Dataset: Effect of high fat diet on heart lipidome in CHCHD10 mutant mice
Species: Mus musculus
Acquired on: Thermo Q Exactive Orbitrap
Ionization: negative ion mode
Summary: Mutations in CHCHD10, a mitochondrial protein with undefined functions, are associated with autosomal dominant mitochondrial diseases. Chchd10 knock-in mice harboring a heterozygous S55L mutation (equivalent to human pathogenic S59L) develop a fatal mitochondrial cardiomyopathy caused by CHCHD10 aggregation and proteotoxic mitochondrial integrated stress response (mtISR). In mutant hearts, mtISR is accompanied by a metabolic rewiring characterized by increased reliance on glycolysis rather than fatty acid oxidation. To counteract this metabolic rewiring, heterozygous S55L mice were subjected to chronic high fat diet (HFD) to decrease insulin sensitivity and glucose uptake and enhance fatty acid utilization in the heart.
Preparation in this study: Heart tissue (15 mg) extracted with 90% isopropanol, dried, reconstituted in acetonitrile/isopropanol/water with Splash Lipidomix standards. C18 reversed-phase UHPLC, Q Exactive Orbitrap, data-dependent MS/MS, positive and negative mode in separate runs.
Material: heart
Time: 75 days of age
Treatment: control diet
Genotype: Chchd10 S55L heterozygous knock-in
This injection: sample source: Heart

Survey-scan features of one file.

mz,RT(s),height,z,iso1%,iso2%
215.3899,1020,8.3e4,-,-,-
803.1432,1021,2.4e5,-,-,-
1594.1139,1023,5.3e5,1,92,47
747.5730,1023,4.4e5,-,-,-
827.9439,1025,2.0e5,-,-,-
1577.1104,1025,1.9e5,-,-,-
815.5051,1026,5.1e5,-,-,-
207.1463,1026,3.5e5,-,-,-
958.5317,1026,2.7e5,-,-,-
1497.0483,1026,2.3e5,-,-,-
1508.0850,1026,2.1e5,-,-,-
890.5929,1026,1.9e5,-,-,-
203.8554,1026,1.4e5,-,-,-
207.3972,1027,1.6e5,-,-,-
725.5124,1027,1.5e5,-,-,-
929.5370,1028,3.9e5,1,62,-
912.5370,1028,1.9e5,-,-,-
938.5340,1028,1.4e5,-,-,-
880.5477,1029,1.7e5,-,-,-
816.5089,1031,2.6e5,-,-,-
822.5662,1031,2.2e5,-,-,-
964.5508,1031,1.4e5,1,68,-
770.5135,1031,1.2e5,-,-,-
858.5230,1032,2.2e5,1,56,-
877.5778,1032,9.4e4,-,-,-
856.5114,1033,4.0e5,1,61,-
953.5365,1033,3.0e5,1,55,-
831.4994,1033,1.2e5,-,-,-
634.8815,1033,1.0e5,-,-,-
894.5465,1033,8.2e4,-,-,-
774.5883,1033,4.8e4,-,-,-
817.5721,1034,1.7e5,-,-,-
689.5577,1034,1.7e5,1,66,-
1521.0714,1034,1.1e5,-,-,-
974.5120,1034,1.1e5,-,-,-
840.5763,1035,5.8e5,1,48,-
326.1872,1035,5.3e4,-,-,-
1443.0876,1036,1.7e5,-,-,-
1502.0153,1036,1.6e5,-,-,-
1487.0308,1036,1.5e5,1,92,-
309.1704,1036,8.4e4,-,-,-
895.5801,1036,7.8e4,-,-,-
801.5034,1038,3.4e5,-,-,-
868.4659,1038,2.5e5,1,44,-
708.4983,1038,1.9e5,-,-,-
823.4850,1038,1.9e5,-,-,-
823.5498,1038,1.7e5,-,-,-
925.5922,1038,1.2e5,-,-,-
723.5168,1039,2.7e5,-,-,-
904.5680,1039,2.5e5,1,55,-
874.4828,1039,1.9e5,-,-,-
1544.0850,1039,1.3e5,-,-,-
870.4775,1039,1.1e5,-,-,-
752.5225,1039,1.1e5,-,-,-
1526.0367,1040,4.6e5,1,72,81
937.5834,1040,3.8e5,1,53,-
904.6080,1040,3.6e5,1,63,-
1513.0486,1040,2.5e5,-,-,-
822.4715,1040,1.9e5,-,-,-
1466.9701,1040,1.7e5,-,-,-
841.5221,1040,1.4e5,-,-,-
1165.9880,1041,2.5e5,-,-,-
696.4974,1041,2.5e5,1,46,-
848.4840,1041,1.6e5,-,-,-
824.4884,1041,1.1e5,-,-,-
869.5666,1042,4.3e5,-,-,-
842.5476,1042,4.2e5,1,45,36
1552.0506,1042,3.7e5,1,101,73
827.5199,1042,3.4e5,-,-,-
716.5141,1042,2.9e5,-,-,-
1556.0956,1042,2.3e5,1,111,-
1570.1013,1042,2.1e5,1,81,-
761.5520,1042,2.0e5,-,-,-
849.4981,1042,1.8e5,-,-,-
946.5798,1042,1.4e5,-,-,-
1250.7808,1042,7.1e4,-,-,-
1491.1136,1042,7.0e4,-,-,-
242.1759,1042,6.8e4,-,-,-
303.2327,1042,5.4e4,-,-,-
690.0043,1043,1.1e5,-,-,-
1539.0616,1043,1.0e5,-,-,-
561.5228,1044,3.9e5,1,32,-
894.4816,1044,1.9e5,-,-,-
578.5127,1044,1.4e5,-,-,-
217.7373,1044,5.3e4,-,-,-
1517.1282,1046,3.8e5,1,94,41
979.5529,1046,1.8e5,-,-,-
828.4944,1047,2.7e5,-,-,-
737.5837,1047,1.7e5,-,-,-
892.5794,1047,1.6e5,-,-,-
205.6536,1047,9.6e4,-,-,-
865.5912,1048,3.6e5,-,-,-
832.5869,1048,3.2e5,-,-,-
222.1446,1048,1.3e5,-,-,-
222.0191,1048,5.6e4,-,-,-
1234.7847,1049,2.0e5,-,-,-
814.5912,1049,1.9e5,-,-,-
221.8938,1050,2.9e5,-,-,-
750.5402,1050,2.8e5,-,-,-
1017.5237,1050,1.7e5,-,-,-
